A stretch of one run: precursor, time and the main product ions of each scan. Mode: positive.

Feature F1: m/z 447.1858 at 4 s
# peak_mz,INTENSITY
83.050,9
111.044,37
125.025,8
155.070,100
156.075,9
169.052,25
173.083,42
215.094,22
217.110,24
447.186,33

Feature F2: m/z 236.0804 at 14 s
# peak_mz,INTENSITY
155.070,23
163.028,12
169.933,20
183.912,21
201.923,22
203.938,21
213.923,100
214.086,10
231.933,17
236.080,31

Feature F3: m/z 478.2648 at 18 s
# peak_mz,INTENSITY
112.896,81
114.895,14
122.925,91
155.071,6
190.913,10
214.967,30
246.843,8
258.903,9
359.004,100
360.016,7

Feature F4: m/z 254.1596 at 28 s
# peak_mz,INTENSITY
89.061,9
103.076,13
149.071,16
192.077,100
193.082,11
193.100,12
209.106,85
210.109,10
219.113,21
236.140,11

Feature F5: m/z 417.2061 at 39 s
# peak_mz,INTENSITY
111.046,20
129.056,7
155.070,43
173.081,38
192.077,100
193.082,7
193.099,6
209.107,50
210.126,11
217.110,18

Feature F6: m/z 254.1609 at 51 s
# peak_mz,INTENSITY
89.060,4
103.077,3
133.086,3
149.071,8
175.050,3
192.077,100
193.080,13
209.103,54
210.106,7
213.923,4

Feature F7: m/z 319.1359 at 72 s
# peak_mz,INTENSITY
82.876,89
135.156,100
154.187,93

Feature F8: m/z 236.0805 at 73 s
# peak_mz,INTENSITY
155.072,36
163.028,17
169.933,21
173.081,12
183.915,20
201.922,26
203.938,23
213.923,100
231.933,18
236.080,36

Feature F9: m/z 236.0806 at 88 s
# peak_mz,INTENSITY
155.070,36
163.028,13
169.933,21
183.912,19
201.923,26
203.938,21
213.923,100
214.089,11
231.933,15
236.080,45

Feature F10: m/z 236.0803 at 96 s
# peak_mz,INTENSITY
155.070,30
163.028,16
169.933,18
178.061,29
183.912,16
201.923,26
203.939,18
213.922,100
221.067,18
231.933,17

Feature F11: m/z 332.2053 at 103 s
# peak_mz,INTENSITY
80.911,48
111.045,100
123.093,82
173.083,85
174.009,57
321.348,64

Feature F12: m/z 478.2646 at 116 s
# peak_mz,INTENSITY
111.851,6
139.169,6
142.109,6
155.071,41
173.081,6
217.110,8
257.099,100
258.106,7
433.214,37
478.272,24

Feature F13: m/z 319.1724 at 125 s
# peak_mz,INTENSITY
319.172,100

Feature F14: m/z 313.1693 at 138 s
# peak_mz,INTENSITY
89.061,15
103.076,36
123.092,100
133.086,11
139.087,30
149.073,22
165.068,7
165.104,6
165.114,8
193.097,20

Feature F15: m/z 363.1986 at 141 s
# peak_mz,INTENSITY
119.003,1
145.019,1
163.028,11
173.083,3
181.040,3
191.023,12
209.036,2
217.108,1
289.037,3
363.199,100

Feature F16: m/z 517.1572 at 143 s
# peak_mz,INTENSITY
229.038,2
273.064,3
301.059,100
302.062,14
319.070,34
320.073,5

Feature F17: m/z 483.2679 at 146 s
# peak_mz,INTENSITY
83.086,21
121.076,2
123.092,2
149.071,14
167.081,100
168.085,9
193.097,3
249.159,13
250.163,2

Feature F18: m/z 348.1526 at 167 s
# peak_mz,INTENSITY
157.084,2
173.068,1
175.045,6
188.079,23
189.083,2
214.058,3
232.069,47
233.072,6
331.125,2
348.153,100

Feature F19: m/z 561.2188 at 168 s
# peak_mz,INTENSITY
89.060,26
107.071,50
175.050,7
193.097,22
219.076,100
220.079,13
237.087,57
238.090,8
281.113,40
282.116,7

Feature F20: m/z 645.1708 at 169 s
# peak_mz,INTENSITY
119.002,6
145.017,6
163.028,60
181.038,15
191.023,85
192.026,5
209.033,16
365.065,100
366.068,18
383.076,16

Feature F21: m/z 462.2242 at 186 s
# peak_mz,INTENSITY
106.065,4
108.069,4
123.092,100
124.095,8
149.071,25
166.097,6
192.077,4
271.155,16
297.134,7
314.161,9

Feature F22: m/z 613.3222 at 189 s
# peak_mz,INTENSITY
86.097,1
496.311,1
613.319,100

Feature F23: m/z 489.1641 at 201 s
# peak_mz,INTENSITY
163.028,27
181.038,8
251.080,100
252.083,10
255.054,8
273.064,38
291.075,9
361.117,36
362.120,7
489.164,86

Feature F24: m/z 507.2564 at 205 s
# peak_mz,INTENSITY
123.092,1
507.257,100

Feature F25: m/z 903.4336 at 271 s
# peak_mz,INTENSITY
111.044,18
149.071,17
155.070,100
173.081,30
193.097,23
217.107,37
259.107,34
261.133,10
365.170,18
433.207,20

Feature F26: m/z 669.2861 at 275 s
# peak_mz,INTENSITY
111.044,18
155.070,100
156.074,9
173.081,38
217.107,41
219.076,58
220.080,8
261.133,13
281.113,8
389.180,15

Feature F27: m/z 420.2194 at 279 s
# peak_mz,INTENSITY
111.044,55
155.070,100
156.074,61
157.075,44
173.081,70
174.084,51
175.086,44
217.107,32
218.110,30
219.112,36

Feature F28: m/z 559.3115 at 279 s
# peak_mz,INTENSITY
83.086,6
123.092,14
149.071,18
155.070,3
167.081,100
168.085,10
315.145,5
359.135,38
360.138,9
441.213,7

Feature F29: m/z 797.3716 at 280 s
# peak_mz,INTENSITY
111.044,20
155.070,100
156.074,13
173.081,28
193.097,17
217.107,23
231.113,11
259.107,37
303.133,10
797.369,11

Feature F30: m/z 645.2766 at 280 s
# peak_mz,INTENSITY
107.071,19
111.044,32
149.071,65
155.070,100
173.081,35
193.097,49
217.107,59
219.076,90
259.108,29
365.170,42

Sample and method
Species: Homo sapiens
MS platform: Q Exactive
Preparation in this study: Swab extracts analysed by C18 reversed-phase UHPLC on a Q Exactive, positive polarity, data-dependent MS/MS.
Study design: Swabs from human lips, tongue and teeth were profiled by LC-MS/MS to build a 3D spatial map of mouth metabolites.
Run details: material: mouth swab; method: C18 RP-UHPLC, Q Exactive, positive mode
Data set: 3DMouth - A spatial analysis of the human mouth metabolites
